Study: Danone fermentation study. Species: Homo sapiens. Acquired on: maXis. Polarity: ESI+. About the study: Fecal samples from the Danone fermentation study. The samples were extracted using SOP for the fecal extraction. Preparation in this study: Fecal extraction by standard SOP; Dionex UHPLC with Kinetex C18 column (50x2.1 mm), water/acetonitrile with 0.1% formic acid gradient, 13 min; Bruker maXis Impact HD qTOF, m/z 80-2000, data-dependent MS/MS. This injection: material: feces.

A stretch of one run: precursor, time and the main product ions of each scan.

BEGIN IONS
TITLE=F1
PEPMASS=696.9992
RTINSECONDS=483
99.082 29
101.099 19
115.077 16
117.090 71
175.134 40
186.124 19
215.146 83
233.178 27
244.165 78
245.171 23
273.181 44
291.216 18
292.213 16
302.204 32
302.704 15
311.291 37
331.230 32
371.251 37
389.247 26
390.279 19
465.354 16
506.348 16
563.371 22
621.429 20
678.476 17
688.502 26
689.001 23
697.005 100
END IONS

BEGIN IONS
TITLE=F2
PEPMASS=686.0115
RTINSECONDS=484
81.028 19
99.079 23
115.076 23
117.091 100
157.103 29
175.133 51
176.133 14
186.126 57
204.152 19
215.147 45
233.160 14
244.169 35
273.186 27
299.729 12
302.214 13
313.195 15
331.206 28
331.232 15
337.110 16
349.254 20
389.257 18
447.289 14
505.331 25
603.413 17
621.420 15
679.462 18
683.416 19
684.456 16
END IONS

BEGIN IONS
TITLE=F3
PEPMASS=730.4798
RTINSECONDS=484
87.042 28
89.059 28
108.092 31
117.090 49
118.071 21
125.004 26
175.135 36
177.129 19
195.803 22
199.114 17
216.132 16
249.170 18
267.268 27
278.018 21
305.159 16
325.207 21
384.825 22
480.248 18
545.376 18
575.431 27
683.535 17
709.568 18
713.538 21
727.463 24
727.991 39
728.462 27
728.508 52
730.479 100
END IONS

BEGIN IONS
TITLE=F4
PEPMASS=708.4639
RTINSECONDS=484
118.098 9
157.087 10
161.106 9
207.002 9
224.160 11
227.128 10
244.171 9
261.134 14
279.060 12
313.231 9
323.086 11
333.187 10
357.260 20
358.274 16
365.102 12
365.139 59
366.131 12
397.318 10
401.289 24
610.424 9
688.497 15
689.480 11
705.399 10
705.483 19
705.986 26
706.455 21
706.498 37
708.465 100
END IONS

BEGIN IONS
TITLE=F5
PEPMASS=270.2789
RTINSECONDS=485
83.087 4
85.102 4
93.070 5
136.006 4
143.102 5
158.988 3
192.934 4
205.191 5
230.137 4
241.166 5
270.281 100
END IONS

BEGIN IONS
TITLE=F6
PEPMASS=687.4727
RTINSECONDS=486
81.029 17
87.052 16
97.066 20
99.081 23
115.074 69
117.089 35
133.088 20
160.147 17
173.117 19
175.136 15
185.116 34
186.123 100
200.125 15
214.136 49
215.142 28
233.177 19
243.158 43
251.184 17
262.187 18
273.201 33
291.215 21
331.234 16
447.302 23
503.316 19
505.329 17
561.359 19
679.460 17
685.479 52
END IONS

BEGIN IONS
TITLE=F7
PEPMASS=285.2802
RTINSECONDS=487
85.101 7
89.051 8
97.095 8
116.970 5
117.086 9
118.968 6
125.123 8
129.089 7
135.104 12
139.112 7
145.121 8
163.150 12
195.177 6
205.190 9
229.222 12
233.882 6
238.868 4
243.246 5
245.184 6
247.242 10
251.200 4
261.903 6
279.901 11
285.281 100
END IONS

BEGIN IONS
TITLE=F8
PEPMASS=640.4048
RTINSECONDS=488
85.100 9
87.042 10
89.061 12
133.085 13
175.130 8
261.188 8
277.236 8
284.163 9
311.283 10
323.230 8
325.202 22
334.256 8
337.104 33
338.113 12
358.186 8
421.254 9
451.785 7
505.779 8
628.944 8
629.460 10
631.929 10
637.367 14
637.895 22
638.380 16
638.428 26
638.543 19
638.612 11
640.410 100
END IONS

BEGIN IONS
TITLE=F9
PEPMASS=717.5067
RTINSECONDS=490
87.042 12
101.097 20
117.092 100
166.128 12
175.132 23
186.123 30
188.101 14
193.021 15
215.142 18
237.004 14
244.163 20
270.703 12
273.186 22
282.279 14
300.232 12
302.207 21
353.905 14
384.329 12
389.120 12
447.209 12
505.332 12
537.469 16
662.506 13
714.543 24
715.202 13
715.465 13
715.501 15
717.509 19
END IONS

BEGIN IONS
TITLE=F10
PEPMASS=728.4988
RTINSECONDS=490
117.090 10
133.084 4
175.138 8
176.136 5
186.072 3
215.150 9
217.174 3
244.164 5
273.188 8
302.707 5
311.289 3
389.250 3
394.357 4
397.378 4
417.242 4
447.295 4
595.348 3
717.498 4
724.468 4
724.606 11
724.965 5
725.403 5
725.466 10
725.588 3
726.025 11
726.532 13
726.627 3
728.497 100
END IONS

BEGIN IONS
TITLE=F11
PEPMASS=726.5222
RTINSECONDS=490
99.079 15
101.095 11
117.092 38
140.078 14
175.132 34
177.115 13
186.120 16
233.176 25
244.164 15
270.709 10
273.161 11
273.201 11
292.214 11
329.225 11
331.219 11
337.222 12
415.179 11
667.343 12
717.515 14
718.518 14
723.393 86
723.503 21
723.601 100
724.410 26
724.478 30
724.604 40
724.971 38
726.515 50
END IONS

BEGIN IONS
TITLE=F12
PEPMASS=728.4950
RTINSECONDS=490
87.043 5
99.081 3
101.094 3
117.090 7
157.121 3
175.129 3
176.796 4
186.120 6
215.146 2
233.171 4
234.187 3
244.167 4
273.187 5
331.221 3
332.210 3
357.263 4
621.412 4
632.593 3
707.630 2
724.470 3
724.618 2
724.965 5
725.405 2
725.488 4
725.625 4
726.022 13
726.522 16
728.501 100
END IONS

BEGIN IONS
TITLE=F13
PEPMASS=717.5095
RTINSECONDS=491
81.030 35
87.042 13
115.078 13
117.090 96
157.103 20
175.133 100
186.123 72
197.114 15
215.143 39
215.164 16
233.175 24
234.176 21
244.167 26
291.222 20
302.208 28
302.710 12
306.754 13
309.281 14
313.204 17
430.292 13
455.413 14
462.314 12
554.482 13
621.404 15
679.460 27
701.489 12
714.527 12
715.526 16
END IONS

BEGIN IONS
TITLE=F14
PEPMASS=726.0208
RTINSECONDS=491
81.032 17
87.045 31
89.061 30
117.091 44
175.134 24
176.139 16
186.123 30
233.172 55
255.161 25
270.140 15
273.190 24
302.213 16
357.255 17
389.244 24
447.289 16
505.343 18
611.246 16
621.322 35
621.409 15
722.492 32
723.387 100
723.438 46
723.530 33
723.601 56
724.338 16
724.401 62
724.472 66
726.018 69
END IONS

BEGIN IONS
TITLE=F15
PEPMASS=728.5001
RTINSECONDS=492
99.074 2
117.092 6
157.120 2
175.131 4
186.125 3
215.147 5
233.175 5
244.161 4
273.188 2
300.231 2
302.214 3
371.231 2
389.255 3
447.290 3
448.292 2
563.377 2
622.409 2
717.515 3
718.000 3
718.506 2
724.980 3
725.415 4
725.467 3
725.538 3
725.591 2
726.020 14
726.525 18
728.500 100
END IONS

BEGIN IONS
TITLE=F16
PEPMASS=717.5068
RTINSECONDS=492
81.032 19
115.074 28
117.090 83
118.095 15
157.121 22
175.132 66
186.123 100
215.143 83
233.173 37
244.167 45
251.186 17
273.185 22
283.175 15
291.213 15
302.208 23
302.709 21
331.211 22
337.107 23
371.245 14
389.264 28
447.308 31
503.314 14
563.376 17
621.419 38
679.470 16
714.528 15
715.558 17
717.511 25
END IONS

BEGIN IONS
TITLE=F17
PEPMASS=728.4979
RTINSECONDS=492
99.079 2
117.091 3
157.102 1
175.132 4
186.126 2
206.137 1
215.146 2
233.177 3
273.184 2
302.206 2
331.220 2
331.734 2
360.248 1
390.249 1
447.298 2
455.322 1
505.338 2
563.368 2
661.448 1
680.466 1
717.512 4
718.011 1
724.468 1
724.960 3
725.472 2
726.018 11
726.521 7
728.497 100
END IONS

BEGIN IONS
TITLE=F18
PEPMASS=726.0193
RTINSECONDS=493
81.031 11
99.079 13
117.091 49
175.132 22
186.120 21
215.143 34
234.171 11
235.159 15
244.166 20
302.211 27
302.704 21
360.220 15
360.247 12
445.280 13
505.338 21
563.385 10
621.326 15
679.467 20
717.500 11
718.021 24
722.587 12
723.391 43
723.486 25
723.557 16
723.614 21
724.400 24
724.470 39
726.023 100
END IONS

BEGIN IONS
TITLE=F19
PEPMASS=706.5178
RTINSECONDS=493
87.044 15
99.077 15
101.094 13
108.087 28
115.075 14
117.091 58
118.093 19
137.106 32
157.124 23
166.127 35
175.131 100
176.137 13
204.152 36
233.175 93
249.004 15
262.197 23
291.212 14
365.136 27
366.141 15
407.303 11
577.259 10
578.262 10
651.338 15
703.446 14
703.550 11
704.515 16
704.547 17
704.638 30
END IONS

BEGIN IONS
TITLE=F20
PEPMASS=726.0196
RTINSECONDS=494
99.080 19
115.075 16
117.089 47
175.135 31
186.126 31
215.140 13
233.172 47
244.165 41
273.188 19
291.222 17
302.206 28
360.757 15
389.253 18
429.289 12
447.296 28
505.335 23
563.382 14
621.425 20
679.452 32
717.508 22
718.005 18
722.590 27
723.387 93
723.485 20
723.596 25
724.387 31
724.465 64
726.023 100
END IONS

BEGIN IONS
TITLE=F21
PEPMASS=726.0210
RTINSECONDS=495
81.031 27
99.079 26
115.072 32
117.089 26
157.120 21
175.133 38
186.124 18
215.144 45
233.174 42
244.166 57
273.188 33
302.205 16
331.207 26
349.262 19
387.233 16
389.259 22
447.291 19
506.331 18
563.381 18
679.478 19
717.515 30
722.511 19
722.587 26
723.392 75
723.478 35
724.408 43
724.478 100
726.026 81
END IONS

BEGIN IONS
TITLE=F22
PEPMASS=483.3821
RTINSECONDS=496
79.055 3
115.055 2
123.119 2
127.075 2
197.156 2
211.115 3
231.138 2
263.221 2
264.143 2
276.153 3
278.183 2
283.199 2
284.268 2
291.253 3
311.046 2
319.215 2
393.314 1
437.304 3
465.379 3
480.294 2
481.229 2
481.269 5
481.372 5
483.378 100
END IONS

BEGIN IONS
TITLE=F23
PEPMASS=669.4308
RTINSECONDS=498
81.031 5
81.069 4
87.044 16
105.048 4
200.126 5
203.125 5
229.141 4
234.844 6
258.174 4
261.226 4
283.262 4
287.682 4
291.216 5
325.197 4
365.135 11
387.220 4
599.423 6
600.433 11
621.404 7
647.428 5
653.432 4
657.360 4
666.435 8
666.876 5
666.957 15
667.462 24
667.503 13
669.432 100
END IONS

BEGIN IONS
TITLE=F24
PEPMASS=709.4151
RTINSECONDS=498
108.088 3
115.075 3
117.090 12
137.107 3
175.134 13
204.154 3
233.174 9
262.194 2
291.214 2
337.103 8
338.105 2
349.253 2
357.271 2
365.136 11
366.137 2
401.280 3
551.290 2
579.268 4
597.279 2
651.315 3
651.345 3
653.345 7
654.351 2
706.469 3
706.971 2
707.400 41
707.505 4
709.414 100
END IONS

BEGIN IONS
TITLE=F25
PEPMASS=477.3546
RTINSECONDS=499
119.083 3
127.112 3
129.057 3
137.133 6
155.097 4
156.021 4
157.095 3
163.100 3
166.092 3
187.149 3
212.903 3
219.141 3
221.146 5
233.057 3
233.164 3
241.196 3
251.215 3
261.178 3
269.228 3
279.224 3
337.101 4
363.171 4
418.811 6
435.269 4
437.329 3
475.330 6
475.372 5
477.354 100
END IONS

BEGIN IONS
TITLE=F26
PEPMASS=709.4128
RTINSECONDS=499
87.045 2
115.076 2
117.089 1
166.129 2
175.130 3
225.036 1
233.176 2
258.166 2
291.199 1
297.265 1
337.102 4
365.133 6
366.142 1
505.276 1
551.281 2
579.280 3
580.285 1
597.284 2
633.328 1
651.331 4
653.349 5
654.359 2
706.463 3
707.394 37
707.491 4
709.413 100
END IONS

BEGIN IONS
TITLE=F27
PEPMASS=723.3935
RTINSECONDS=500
115.072 4
117.090 6
118.092 3
233.178 3
239.102 3
266.045 3
287.033 4
330.364 3
337.105 8
338.109 3
485.152 3
499.140 7
521.272 5
537.202 3
555.171 6
555.210 3
611.271 9
667.327 23
668.333 3
669.341 5
671.298 4
671.361 3
719.503 3
720.569 3
721.423 8
721.473 6
721.516 3
723.394 100
END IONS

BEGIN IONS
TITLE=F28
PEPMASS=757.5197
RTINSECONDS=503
81.032 2
117.090 4
118.094 2
175.133 4
186.124 2
215.146 1
233.176 2
244.165 4
273.188 2
302.210 3
360.252 1
365.133 2
389.257 2
447.288 1
447.313 2
448.294 1
505.340 2
561.357 2
563.378 2
621.427 1
679.451 1
738.530 1
746.537 2
753.563 1
755.043 20
755.456 1
755.543 10
757.518 100
END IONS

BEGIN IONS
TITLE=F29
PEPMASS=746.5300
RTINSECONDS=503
81.031 46
99.080 36
101.095 19
117.091 100
157.103 18
157.119 17
175.132 72
186.123 41
215.147 45
233.172 42
244.166 56
273.185 54
291.216 39
302.713 13
313.201 17
331.214 23
337.104 16
363.924 12
371.241 17
389.256 29
447.293 34
505.337 23
506.339 15
563.370 26
621.420 13
679.459 29
737.517 20
744.840 32
END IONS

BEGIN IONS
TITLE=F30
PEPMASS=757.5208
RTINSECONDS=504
87.045 1
99.081 2
115.074 1
117.090 5
157.123 1
175.131 3
186.125 4
215.142 2
233.176 2
244.166 2
273.189 2
313.200 1
331.224 2
389.248 2
447.295 2
503.318 1
505.337 2
563.378 1
679.457 1
737.497 2
746.528 2
747.044 3
747.531 1
754.047 1
754.522 2
755.041 20
755.548 14
757.521 100
END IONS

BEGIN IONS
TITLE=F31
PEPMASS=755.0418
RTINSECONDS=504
81.031 8
99.080 7
115.075 11
117.091 21
175.128 11
186.127 11
215.144 22
233.174 13
244.164 14
273.185 21
302.208 8
313.200 11
365.136 9
371.240 7
389.253 8
447.292 12
448.298 8
505.334 18
563.371 23
621.408 12
737.499 14
744.049 7
746.529 17
747.027 10
752.567 10
753.058 7
753.500 8
755.041 100
END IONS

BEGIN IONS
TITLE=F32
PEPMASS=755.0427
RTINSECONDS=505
87.044 8
99.079 8
101.095 7
115.074 7
117.091 26
157.103 7
157.119 10
175.134 20
215.147 12
233.172 16
244.167 16
273.194 16
302.209 11
331.228 14
389.264 13
447.295 15
505.336 17
506.339 10
563.376 18
621.420 7
679.461 16
737.505 11
746.533 19
747.537 7
752.556 11
753.074 8
753.482 12
755.045 100
END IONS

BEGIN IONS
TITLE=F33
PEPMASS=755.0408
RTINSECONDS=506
81.031 13
87.046 9
99.081 9
115.079 14
117.090 16
175.134 22
215.148 11
233.171 14
235.161 10
270.714 8
273.187 13
302.206 18
303.208 8
365.133 11
389.253 29
447.294 18
505.339 18
563.376 18
621.425 12
622.434 9
679.463 13
737.500 8
746.532 12
747.537 9
752.431 12
752.564 9
753.526 9
755.042 100
END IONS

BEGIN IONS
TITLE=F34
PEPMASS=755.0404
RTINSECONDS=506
81.031 9
87.041 6
115.073 8
117.093 23
175.132 11
186.125 10
215.144 13
233.174 10
273.190 20
291.223 6
302.208 10
313.198 8
331.213 10
389.251 25
447.290 11
503.321 7
505.334 9
506.341 9
563.377 15
679.459 16
737.495 7
746.529 11
747.523 6
751.506 8
752.557 6
753.062 10
753.492 10
755.045 100
END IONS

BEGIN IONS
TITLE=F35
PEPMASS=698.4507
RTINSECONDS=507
87.043 26
88.049 3
99.081 3
101.058 2
116.080 3
159.140 2
163.147 2
184.075 4
190.173 3
200.122 5
203.124 3
229.146 5
337.102 3
369.317 2
416.324 2
445.126 2
649.485 2
675.448 4
675.938 4
676.467 2
695.452 2
695.501 3
695.577 3
695.974 24
696.151 2
696.476 17
698.453 100
END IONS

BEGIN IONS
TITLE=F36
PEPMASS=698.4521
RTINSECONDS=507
81.030 3
87.044 17
101.073 3
115.077 3
117.092 2
172.078 2
175.133 3
184.073 4
200.122 3
229.142 3
257.139 2
258.162 4
287.193 4
311.299 2
417.239 4
503.307 3
533.506 2
545.400 2
585.404 3
675.449 9
680.481 2
683.508 2
694.519 2
695.418 3
695.555 4
695.973 32
696.472 29
698.450 100
END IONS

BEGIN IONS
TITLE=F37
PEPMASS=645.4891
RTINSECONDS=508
87.046 7
99.086 6
109.086 4
117.089 4
139.073 4
163.147 5
177.113 7
231.079 4
235.244 4
240.128 4
299.205 4
337.107 24
357.277 4
365.132 6
429.250 4
452.248 4
457.397 4
481.243 4
512.160 4
519.258 4
520.736 4
582.412 4
610.348 4
642.328 5
642.448 5
642.522 5
643.391 18
645.493 100
END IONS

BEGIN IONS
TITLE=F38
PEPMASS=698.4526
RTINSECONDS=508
81.030 2
87.044 23
117.091 2
131.040 2
145.089 3
175.130 2
184.070 4
200.125 2
203.124 4
229.141 7
258.152 2
345.724 1
359.206 2
387.237 2
540.458 5
634.256 1
639.456 1
646.921 2
655.752 2
668.685 1
675.444 2
675.955 2
676.472 2
695.478 2
695.977 33
696.474 23
696.578 2
698.454 100
END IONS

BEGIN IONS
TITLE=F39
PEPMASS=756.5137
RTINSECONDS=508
81.031 4
99.079 4
115.075 13
117.090 5
157.121 4
175.133 19
214.136 4
233.176 4
329.195 4
331.221 5
337.104 4
360.252 8
365.139 5
389.249 4
445.268 5
447.304 8
505.333 11
563.373 14
564.383 4
609.346 4
621.410 8
622.444 4
679.458 6
739.516 5
746.517 5
754.034 13
754.535 20
756.509 100
END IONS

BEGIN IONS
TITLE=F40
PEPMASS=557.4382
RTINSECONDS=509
87.043 4
99.044 2
101.070 3
115.038 2
115.110 2
139.077 2
153.090 2
154.083 5
156.106 2
190.111 2
192.073 2
203.138 2
242.289 3
247.145 2
260.993 3
286.217 2
356.000 2
361.729 2
402.747 2
521.429 2
537.536 2
538.441 3
554.351 3
555.301 2
555.354 5
555.391 5
555.430 6
557.438 100
END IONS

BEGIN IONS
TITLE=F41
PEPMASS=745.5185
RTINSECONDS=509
97.065 37
115.075 69
117.091 57
157.124 23
175.134 43
185.116 48
214.140 35
215.146 53
233.176 22
243.160 27
244.164 37
273.194 21
291.215 27
302.207 52
447.288 26
503.320 37
505.335 27
563.376 57
584.492 33
679.453 28
737.513 21
742.442 27
742.502 89
743.002 100
743.178 21
743.525 41
743.572 25
745.514 82
END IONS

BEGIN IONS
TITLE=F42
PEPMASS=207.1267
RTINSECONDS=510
83.059 4
84.041 3
124.090 14
125.069 2
148.090 19
149.097 2
165.114 54
166.099 26
192.117 3
207.125 100
END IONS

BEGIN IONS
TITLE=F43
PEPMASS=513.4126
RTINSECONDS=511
99.083 2
103.013 3
109.067 2
109.097 2
167.105 2
183.212 2
184.118 2
191.138 2
202.123 2
210.113 2
224.101 2
228.181 2
233.120 2
260.124 2
265.123 2
274.278 2
283.267 2
414.317 2
452.306 2
478.753 2
481.218 2
493.303 2
493.442 4
510.369 2
510.431 2
511.379 6
511.661 2
513.412 100
END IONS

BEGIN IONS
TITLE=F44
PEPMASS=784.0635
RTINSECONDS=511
117.091 50
149.095 14
175.134 13
186.125 12
215.140 14
233.173 12
248.233 9
261.237 9
289.199 11
291.225 10
293.186 9
302.208 11
337.114 17
389.250 14
447.297 10
561.356 9
619.431 11
648.586 9
737.481 9
750.565 10
773.062 9
780.453 13
780.507 14
781.455 26
781.518 17
781.588 22
782.518 10
784.061 100
END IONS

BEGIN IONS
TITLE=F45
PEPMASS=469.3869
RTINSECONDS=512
78.965 2
82.072 2
83.051 2
84.058 3
111.114 2
137.097 2
144.101 2
146.111 2
171.018 1
172.106 2
181.121 2
182.994 2
284.334 2
310.276 2
313.083 3
381.270 2
397.214 2
400.664 2
422.356 1
431.415 3
435.372 1
439.317 2
466.462 2
466.535 6
467.190 2
467.368 4
467.541 2
469.385 100
END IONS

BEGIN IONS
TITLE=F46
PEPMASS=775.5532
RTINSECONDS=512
81.030 26
99.080 21
115.077 16
117.090 100
157.116 16
175.134 49
176.135 20
184.071 19
186.124 63
187.130 12
215.145 49
233.174 37
244.173 20
273.186 33
291.215 22
302.207 33
331.206 14
331.239 24
337.105 16
371.238 14
389.250 23
390.252 13
407.296 16
505.339 30
679.454 20
723.387 12
737.497 13
773.517 15
END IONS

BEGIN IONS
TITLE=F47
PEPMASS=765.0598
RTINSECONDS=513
87.044 14
99.079 19
101.069 12
101.094 11
117.090 100
157.123 11
159.118 11
166.130 24
175.131 48
176.140 11
204.153 27
233.176 42
234.172 11
260.235 31
261.240 11
262.193 20
291.219 46
292.217 11
337.102 22
338.107 12
465.344 15
588.528 22
750.580 27
751.583 14
761.550 11
762.511 17
762.560 13
763.474 23
END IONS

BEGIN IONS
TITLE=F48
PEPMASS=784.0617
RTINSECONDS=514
99.082 12
117.090 23
159.143 8
175.134 24
215.142 13
233.173 8
260.238 15
261.224 7
273.188 9
299.735 8
302.217 13
331.210 10
389.252 8
425.314 7
447.289 17
505.335 15
563.376 19
588.525 15
606.550 8
621.418 15
679.459 12
738.508 8
750.595 15
775.534 14
780.459 12
781.472 8
781.580 17
784.062 100
END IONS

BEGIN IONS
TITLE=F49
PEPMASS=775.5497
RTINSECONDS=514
81.030 17
99.080 32
101.095 22
115.075 25
117.091 100
157.123 24
159.135 13
175.133 85
176.134 9
186.125 63
215.145 75
233.174 44
244.166 59
273.187 57
293.202 9
302.209 44
313.199 9
331.227 20
331.728 21
360.254 18
389.252 18
447.289 17
505.328 15
563.371 16
564.379 10
621.421 14
679.464 13
775.552 13
END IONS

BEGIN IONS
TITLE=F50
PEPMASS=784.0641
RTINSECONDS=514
81.031 8
101.098 10
117.091 31
157.122 16
175.133 22
215.145 10
233.174 21
244.164 10
260.238 8
273.189 10
302.206 9
313.197 10
389.257 13
447.286 12
505.337 15
563.376 11
588.544 9
621.418 13
622.421 11
679.456 16
737.505 9
768.594 7
775.554 15
776.056 7
780.457 13
781.583 22
782.089 15
784.064 100
END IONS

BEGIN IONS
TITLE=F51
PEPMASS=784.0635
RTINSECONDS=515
99.079 6
101.095 9
117.092 26
175.132 10
215.147 7
233.175 10
244.166 10
273.188 8
291.217 5
302.207 8
331.225 8
360.250 5
389.253 9
447.291 11
505.341 10
563.381 8
564.383 5
588.533 5
621.417 9
679.458 10
750.592 10
775.544 7
776.055 13
780.445 8
781.584 15
782.085 6
782.526 5
784.064 100
END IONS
